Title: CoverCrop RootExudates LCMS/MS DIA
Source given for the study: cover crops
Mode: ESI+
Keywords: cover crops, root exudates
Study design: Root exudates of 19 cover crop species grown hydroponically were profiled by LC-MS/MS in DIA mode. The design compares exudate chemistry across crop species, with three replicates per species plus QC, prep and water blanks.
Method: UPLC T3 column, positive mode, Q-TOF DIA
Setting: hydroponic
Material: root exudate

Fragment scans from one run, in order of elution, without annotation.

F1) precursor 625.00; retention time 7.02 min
84.960 / 31, 149.024 / 80, 201.048 / 32, 207.066 / 100, 229.049 / 27, 265.107 / 75, 268.207 / 27, 272.238 / 44, 279.095 / 32, 282.221 / 30, 284.238 / 60, 286.253 / 45, 355.083 / 27, 413.123 / 55, 425.159 / 38, 438.227 / 38, 497.143 / 56, 579.372 / 97

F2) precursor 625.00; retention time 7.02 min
84.960 / 30, 149.024 / 71, 201.047 / 36, 207.066 / 89, 265.108 / 64, 272.238 / 44, 279.094 / 34, 282.222 / 31, 284.237 / 54, 286.254 / 46, 413.123 / 42, 425.158 / 42, 438.225 / 36, 485.236 / 34, 488.259 / 41, 497.141 / 31, 579.371 / 100, 580.375 / 27

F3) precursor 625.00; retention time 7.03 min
116.071 / 44, 149.023 / 60, 201.047 / 35, 207.066 / 81, 265.108 / 53, 270.242 / 66, 272.238 / 42, 279.093 / 34, 284.237 / 50, 286.254 / 44, 330.264 / 29, 413.124 / 31, 425.159 / 33, 438.226 / 33, 485.238 / 46, 488.259 / 98, 488.760 / 45, 579.371 / 100

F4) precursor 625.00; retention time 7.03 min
84.960 / 19, 116.071 / 58, 149.024 / 34, 201.047 / 19, 207.066 / 48, 265.108 / 31, 270.242 / 90, 272.239 / 26, 284.237 / 28, 286.253 / 24, 330.264 / 41, 438.225 / 19, 485.240 / 30, 488.259 / 100, 488.761 / 48, 511.156 / 23, 579.370 / 58, 599.210 / 19

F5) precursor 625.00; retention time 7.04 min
116.071 / 61, 149.024 / 32, 207.065 / 38, 265.107 / 25, 270.242 / 100, 271.245 / 19, 272.239 / 21, 279.094 / 17, 284.237 / 25, 286.253 / 19, 330.264 / 49, 413.123 / 17, 438.225 / 17, 485.241 / 19, 488.258 / 90, 488.760 / 39, 511.156 / 17, 579.370 / 46

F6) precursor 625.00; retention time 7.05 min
116.071 / 66, 149.024 / 34, 201.047 / 18, 207.066 / 49, 265.107 / 30, 270.242 / 100, 271.246 / 19, 272.239 / 24, 279.094 / 20, 284.237 / 27, 286.252 / 19, 330.264 / 48, 413.124 / 24, 438.225 / 20, 488.259 / 67, 488.761 / 33, 579.371 / 48, 599.210 / 20

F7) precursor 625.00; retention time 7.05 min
84.960 / 29, 116.071 / 61, 149.024 / 57, 207.066 / 77, 265.108 / 50, 270.242 / 100, 272.238 / 34, 284.237 / 42, 286.253 / 35, 330.264 / 49, 339.157 / 40, 353.173 / 53, 413.123 / 38, 429.189 / 36, 438.225 / 31, 488.259 / 59, 497.143 / 33, 579.371 / 65

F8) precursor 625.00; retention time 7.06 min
116.070 / 27, 149.024 / 43, 201.047 / 26, 207.065 / 57, 240.233 / 31, 265.108 / 45, 270.241 / 39, 272.238 / 27, 284.237 / 36, 286.252 / 30, 339.157 / 43, 353.172 / 100, 378.279 / 49, 413.123 / 28, 429.189 / 43, 438.225 / 28, 497.144 / 27, 579.371 / 44

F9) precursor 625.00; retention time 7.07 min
149.024 / 27, 201.047 / 17, 207.066 / 39, 240.233 / 67, 265.108 / 34, 272.238 / 17, 279.094 / 16, 284.237 / 24, 286.253 / 20, 296.201 / 21, 339.157 / 29, 353.173 / 100, 354.177 / 20, 378.279 / 61, 379.283 / 16, 429.189 / 31, 438.225 / 19, 579.370 / 24

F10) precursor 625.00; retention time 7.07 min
149.024 / 18, 207.066 / 26, 240.233 / 100, 241.236 / 17, 265.108 / 30, 279.093 / 11, 284.237 / 15, 286.253 / 13, 296.202 / 15, 339.157 / 19, 353.173 / 69, 354.176 / 14, 378.280 / 43, 379.282 / 11, 429.188 / 15, 438.226 / 12, 511.158 / 21, 579.369 / 11

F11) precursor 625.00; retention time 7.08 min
149.024 / 12, 207.066 / 19, 240.233 / 100, 241.236 / 16, 265.108 / 27, 279.094 / 7, 284.237 / 9, 286.253 / 8, 296.202 / 7, 339.157 / 13, 353.172 / 33, 354.177 / 7, 365.277 / 9, 378.279 / 20, 438.225 / 8, 510.272 / 11, 511.158 / 27, 512.161 / 7

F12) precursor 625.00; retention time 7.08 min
149.024 / 13, 207.066 / 19, 240.233 / 100, 241.235 / 16, 265.107 / 33, 279.094 / 7, 284.237 / 8, 286.253 / 8, 339.157 / 12, 353.172 / 17, 365.277 / 10, 378.278 / 10, 438.225 / 6, 509.142 / 12, 510.271 / 25, 510.773 / 11, 511.157 / 38, 512.161 / 9

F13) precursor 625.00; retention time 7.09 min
149.023 / 18, 207.066 / 25, 240.233 / 100, 241.235 / 16, 265.107 / 46, 284.237 / 10, 286.253 / 11, 339.157 / 14, 353.172 / 10, 365.277 / 12, 451.294 / 9, 509.142 / 29, 510.271 / 49, 510.774 / 26, 511.157 / 53, 512.161 / 13, 529.263 / 9, 623.397 / 9

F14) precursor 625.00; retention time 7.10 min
149.024 / 31, 207.066 / 42, 240.233 / 100, 265.107 / 73, 284.237 / 17, 286.253 / 21, 309.132 / 24, 366.204 / 16, 438.225 / 16, 451.295 / 22, 509.142 / 71, 510.145 / 17, 510.271 / 77, 510.774 / 40, 511.157 / 70, 512.161 / 17, 529.262 / 18, 623.397 / 21

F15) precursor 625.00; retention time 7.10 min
91.055 / 20, 149.023 / 39, 207.066 / 43, 240.233 / 56, 265.108 / 73, 284.237 / 22, 286.253 / 30, 309.132 / 57, 366.204 / 21, 425.158 / 21, 438.225 / 21, 451.295 / 25, 509.142 / 100, 510.145 / 24, 510.272 / 67, 510.774 / 31, 511.157 / 56, 623.397 / 30

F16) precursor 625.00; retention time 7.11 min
91.054 / 29, 149.023 / 42, 201.047 / 19, 207.066 / 47, 240.232 / 25, 265.107 / 67, 279.093 / 20, 284.238 / 23, 286.253 / 38, 309.132 / 86, 425.158 / 31, 438.226 / 28, 509.142 / 100, 510.145 / 23, 510.271 / 38, 511.157 / 44, 560.246 / 19, 623.397 / 38

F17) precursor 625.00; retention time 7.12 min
84.960 / 20, 91.055 / 34, 149.023 / 45, 201.047 / 19, 207.066 / 54, 265.108 / 72, 279.094 / 21, 284.237 / 24, 286.253 / 44, 309.132 / 100, 335.184 / 29, 339.157 / 36, 425.158 / 31, 438.226 / 38, 509.142 / 75, 511.157 / 47, 560.248 / 25, 623.397 / 53

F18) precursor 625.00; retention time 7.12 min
84.960 / 24, 91.055 / 37, 149.024 / 60, 201.047 / 27, 207.066 / 75, 265.108 / 99, 279.094 / 29, 284.239 / 30, 286.253 / 55, 309.131 / 100, 335.184 / 56, 339.157 / 72, 425.159 / 29, 438.226 / 67, 509.142 / 60, 511.157 / 87, 560.247 / 31, 623.398 / 72

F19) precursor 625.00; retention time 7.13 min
91.054 / 24, 149.024 / 52, 207.065 / 72, 265.107 / 97, 279.094 / 25, 284.237 / 23, 286.253 / 42, 309.131 / 47, 335.185 / 48, 339.156 / 62, 438.225 / 97, 439.228 / 25, 451.100 / 22, 509.142 / 40, 511.158 / 100, 512.161 / 24, 560.247 / 28, 623.397 / 54

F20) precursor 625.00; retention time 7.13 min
149.024 / 38, 207.066 / 49, 265.107 / 69, 286.254 / 27, 309.131 / 15, 335.184 / 21, 339.156 / 28, 438.225 / 100, 439.229 / 27, 451.099 / 15, 509.142 / 29, 511.158 / 70, 512.161 / 17, 529.263 / 16, 532.285 / 40, 532.786 / 20, 560.247 / 19, 623.397 / 36

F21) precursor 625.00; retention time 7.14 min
149.024 / 29, 207.066 / 40, 265.108 / 53, 286.253 / 21, 339.158 / 14, 394.200 / 12, 425.158 / 13, 438.225 / 100, 439.228 / 26, 509.143 / 26, 511.158 / 51, 512.160 / 12, 529.266 / 19, 532.284 / 61, 532.786 / 30, 533.289 / 12, 560.247 / 16, 623.397 / 25

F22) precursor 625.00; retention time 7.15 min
149.024 / 33, 207.066 / 45, 265.108 / 56, 279.094 / 14, 284.237 / 14, 286.253 / 25, 425.158 / 23, 438.225 / 100, 439.228 / 26, 509.142 / 28, 511.157 / 47, 519.184 / 16, 529.264 / 23, 532.285 / 87, 532.786 / 44, 533.287 / 15, 560.247 / 16, 623.396 / 26

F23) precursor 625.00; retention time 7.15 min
84.960 / 22, 149.024 / 42, 207.065 / 56, 265.107 / 68, 279.094 / 20, 286.253 / 38, 311.148 / 20, 425.159 / 42, 438.225 / 94, 439.229 / 25, 509.141 / 27, 511.158 / 54, 519.184 / 24, 529.266 / 25, 532.284 / 100, 532.785 / 50, 533.288 / 21, 623.397 / 31

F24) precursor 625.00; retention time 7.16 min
84.960 / 30, 149.023 / 59, 201.047 / 33, 207.065 / 81, 265.107 / 100, 279.094 / 37, 284.238 / 31, 286.253 / 60, 298.253 / 32, 425.159 / 58, 438.225 / 77, 511.157 / 70, 519.183 / 45, 532.285 / 86, 532.786 / 48, 569.199 / 47, 573.289 / 37, 623.397 / 35

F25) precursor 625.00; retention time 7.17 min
84.960 / 34, 149.024 / 59, 201.047 / 35, 207.066 / 81, 265.108 / 100, 279.094 / 35, 284.237 / 34, 286.253 / 56, 298.253 / 37, 319.132 / 33, 339.157 / 31, 425.159 / 49, 438.225 / 44, 511.158 / 76, 519.183 / 54, 532.284 / 43, 569.199 / 57, 573.288 / 41

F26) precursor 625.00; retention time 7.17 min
84.960 / 36, 149.024 / 60, 201.047 / 40, 207.065 / 84, 265.107 / 100, 268.207 / 29, 279.093 / 37, 284.237 / 36, 286.253 / 61, 298.253 / 43, 339.156 / 39, 353.160 / 32, 425.158 / 36, 438.225 / 30, 511.157 / 75, 519.183 / 64, 569.200 / 49, 573.289 / 33

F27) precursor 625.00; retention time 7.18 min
84.960 / 39, 149.024 / 67, 201.047 / 40, 207.066 / 92, 265.107 / 100, 268.206 / 36, 279.093 / 42, 284.237 / 37, 286.253 / 65, 298.253 / 48, 339.156 / 38, 353.159 / 73, 425.158 / 36, 511.157 / 72, 519.183 / 75, 529.262 / 33, 554.296 / 31, 569.200 / 35

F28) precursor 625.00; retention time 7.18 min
84.960 / 30, 149.024 / 46, 201.047 / 32, 207.065 / 65, 214.253 / 29, 265.107 / 71, 268.207 / 24, 279.094 / 32, 284.238 / 28, 286.253 / 53, 298.253 / 35, 339.156 / 28, 353.159 / 100, 425.160 / 23, 511.157 / 40, 519.184 / 67, 554.297 / 68, 554.798 / 36

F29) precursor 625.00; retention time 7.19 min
84.960 / 19, 149.024 / 32, 201.047 / 19, 207.066 / 45, 214.253 / 54, 265.108 / 42, 279.094 / 21, 284.238 / 19, 286.253 / 38, 298.253 / 25, 353.158 / 91, 354.163 / 17, 511.157 / 19, 519.183 / 50, 554.297 / 100, 554.800 / 50, 555.301 / 21, 573.288 / 23

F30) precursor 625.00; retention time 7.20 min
84.960 / 17, 149.024 / 28, 201.047 / 19, 207.066 / 39, 214.254 / 67, 265.108 / 33, 279.094 / 19, 286.253 / 35, 298.254 / 21, 331.153 / 18, 353.159 / 81, 425.159 / 16, 485.301 / 22, 519.185 / 51, 554.298 / 100, 554.800 / 56, 555.301 / 20, 573.289 / 26
